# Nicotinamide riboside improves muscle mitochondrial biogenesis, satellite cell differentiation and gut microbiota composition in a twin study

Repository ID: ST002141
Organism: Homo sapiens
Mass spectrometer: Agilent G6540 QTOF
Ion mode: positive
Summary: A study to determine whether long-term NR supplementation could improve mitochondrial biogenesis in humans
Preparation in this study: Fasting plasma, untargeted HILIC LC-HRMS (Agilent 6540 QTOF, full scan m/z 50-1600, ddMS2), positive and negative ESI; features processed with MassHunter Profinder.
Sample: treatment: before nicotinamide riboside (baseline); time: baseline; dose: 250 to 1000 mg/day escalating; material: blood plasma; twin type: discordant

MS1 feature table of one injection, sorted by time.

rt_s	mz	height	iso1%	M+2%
158	708.497	6.5e2	-	-
158	316.321	6.1e2	-	-
158	344.228	5.8e2	-	-
158	364.305	4.7e2	-	-
159	209.102	1.7e3	-	-
159	158.068	7.5e2	-	-
159	150.127	6.1e2	-	-
159	688.519	4.1e2	-	-
159	585.474	4.0e2	-	-
159	231.084	1.2e3	-	-
159	226.128	9.6e2	-	-
159	89.060	5.2e2	-	-
159	195.148	4.1e2	-	-
160	299.140	1.1e3	-	-
160	170.129	5.5e2	-	-
160	213.143	4.4e2	-	-
160	300.203	4.0e2	-	-
161	199.131	5.9e2	-	-
161	162.127	5.7e2	-	-
161	145.985	4.7e2	-	-
161	408.330	4.6e2	-	-
161	256.174	4.3e2	-	-
162	203.066	6.5e2	-	-
162	206.190	4.2e2	-	-
162	288.088	4.1e2	-	-
163	174.124	5.3e2	-	-
163	202.180	4.7e2	-	-
163	398.371	4.2e2	-	-
163	276.195	1.3e3	-	-
163	351.329	6.8e2	-	-
163	236.938	4.0e2	-	-
164	364.341	1.8e3	-	-
164	377.326	1.3e3	39	-
164	309.297	6.0e2	-	-
164	660.375	5.4e2	-	-
164	682.358	4.5e2	-	-
164	111.091	4.0e2	-	-
164	193.144	6.4e2	-	-
164	440.377	4.3e2	-	-
165	141.113	4.5e2	-	-
165	266.104	4.1e2	-	-
166	391.341	7.0e2	40	-
166	391.282	6.8e2	-	-
166	274.016	6.1e2	-	-
166	203.063	5.1e2	-	-
166	243.208	5.1e2	-	-
166	675.674	4.2e2	-	-
166	195.186	6.6e2	-	-
166	312.157	5.1e2	-	-
166	651.536	4.2e2	-	-
166	476.192	4.0e2	-	-
167	364.196	7.0e2	-	-
167	484.405	6.5e2	-	-
167	243.135	5.8e2	-	-
167	251.186	5.0e2	-	-
167	347.314	4.8e2	-	-
167	171.150	4.5e2	-	-
167	223.217	4.3e2	-	-
167	512.189	1.0e3	-	-
167	319.283	5.8e2	-	-
167	601.471	5.2e2	-	-
168	285.298	6.8e2	-	-
168	224.130	5.4e2	-	-
168	119.090	5.2e2	-	-
168	386.126	4.2e2	-	-
168	688.516	4.0e2	-	-
169	109.076	6.8e2	-	-
169	272.233	6.2e2	-	-
169	131.162	6.0e2	-	-
169	112.112	5.1e2	-	-
169	144.102	4.6e2	-	-
169	236.940	4.6e2	-	-
169	181.169	4.6e2	-	-
169	155.118	4.5e2	-	-
169	210.163	4.1e2	-	-
169	483.408	1.5e3	-	-
169	239.151	8.6e2	-	-
169	164.128	5.7e2	-	-
169	325.201	5.4e2	-	-
170	425.366	8.6e2	26	-
170	363.309	8.4e2	-	-
170	237.234	6.7e2	-	-
170	627.534	2.6e3	48	-
170	909.544	1.1e3	66	-
170	887.564	5.2e2	62	-
170	313.327	4.0e2	-	-
171	498.401	4.4e2	-	-
171	354.341	4.4e2	-	-
171	107.070	4.1e2	-	-
172	315.265	1.3e3	-	-
172	625.518	6.2e2	-	-
172	541.448	6.2e2	-	-
172	195.149	5.3e2	-	-
172	277.197	3.9e2	-	-
172	172.134	9.0e2	-	-
172	180.104	5.2e2	-	-
172	105.042	4.4e2	-	-
172	364.142	4.3e2	-	-
172	406.202	4.1e2	-	-
173	222.112	5.8e2	-	-
173	396.360	4.6e2	-	-
173	645.498	4.5e2	-	-
173	710.207	4.3e2	-	-
173	117.138	4.3e2	-	-
173	156.113	4.2e2	-	-
174	114.055	1.1e3	-	-
174	453.396	7.9e2	-	-
174	385.350	5.5e2	-	-
174	289.291	5.0e2	-	-
174	139.050	4.6e2	-	-
174	203.066	4.4e2	-	-
174	761.591	4.1e2	-	-
174	280.240	3.9e2	-	-
174	192.139	1.8e3	-	-
174	336.314	1.0e3	-	-
174	158.963	6.7e2	-	-
174	251.183	4.8e2	-	-
174	905.512	4.3e2	-	-
175	623.504	5.6e2	-	-
175	410.347	5.5e2	-	-
175	172.097	4.9e2	-	-
175	349.293	4.1e2	-	-
175	151.096	2.7e3	-	-
175	129.102	9.5e2	-	-
175	422.346	5.2e2	-	-
175	356.079	4.9e2	-	-
175	300.201	4.6e2	-	-
175	256.176	4.5e2	-	-
175	224.130	4.1e2	-	-
176	365.345	7.2e2	-	-
176	210.161	5.8e2	-	-
176	585.476	5.1e2	-	-
177	185.166	6.4e2	-	-
177	213.141	4.9e2	-	-
177	386.122	4.7e2	-	-
177	604.385	8.7e2	41	-
177	378.324	7.8e2	-	-
177	262.252	6.5e2	-	-
177	672.526	4.6e2	-	-
178	599.504	1.3e3	40	-
178	881.515	7.0e2	-	-
178	242.222	6.7e2	-	-
178	381.340	6.4e2	-	-
178	153.138	6.2e2	-	-
178	229.197	4.1e2	-	-
178	162.129	3.9e2	-	-
178	286.140	2.6e3	26	-
178	538.536	6.1e2	-	-
178	659.512	5.0e2	-	-
178	665.462	4.4e2	-	-
179	193.142	5.8e2	-	-
179	236.937	5.0e2	-	-
179	300.207	4.8e2	-	-
179	484.414	4.4e2	-	-
179	289.296	3.9e2	-	-
180	276.198	7.8e2	-	-
180	372.277	4.5e2	-	-
180	316.321	8.0e2	-	-
180	139.051	4.1e2	-	-
181	322.285	8.5e2	-	-
181	197.128	7.7e2	-	-
181	210.165	4.3e2	-	-
181	199.181	5.5e2	-	-
182	136.049	4.1e2	-	-
183	199.128	6.9e2	-	-
183	187.057	6.2e2	-	-
183	282.278	5.5e2	-	-
183	628.499	7.3e2	-	-
183	391.282	6.1e2	-	-
183	290.284	5.2e2	-	-
183	541.453	5.1e2	-	-
183	710.207	4.6e2	-	-
184	333.299	8.9e2	-	-
184	158.066	8.2e2	-	-
184	242.221	5.7e2	-	-
184	538.537	4.3e2	-	-
184	266.176	3.9e2	-	-
185	150.113	1.0e3	-	-
185	243.288	8.4e2	-	-
185	142.097	4.5e2	-	-
185	218.139	4.3e2	-	-
185	760.583	4.0e2	-	-
185	280.238	3.9e2	-	-
185	603.536	5.3e2	-	-
186	386.124	6.4e2	-	-
186	119.089	4.9e2	-	-
186	337.318	4.0e2	-	-
186	311.313	1.3e3	-	-
186	227.173	1.2e3	-	-
186	285.298	8.8e2	-	-
186	272.234	8.3e2	-	-
186	391.286	7.8e2	-	-
186	300.203	5.9e2	-	-
186	226.181	5.7e2	-	-
186	257.221	5.5e2	-	-
186	277.200	4.5e2	-	-
186	528.430	4.0e2	-	-
187	195.123	1.7e3	-	-
187	197.129	4.8e2	-	-
187	162.126	4.7e2	-	-
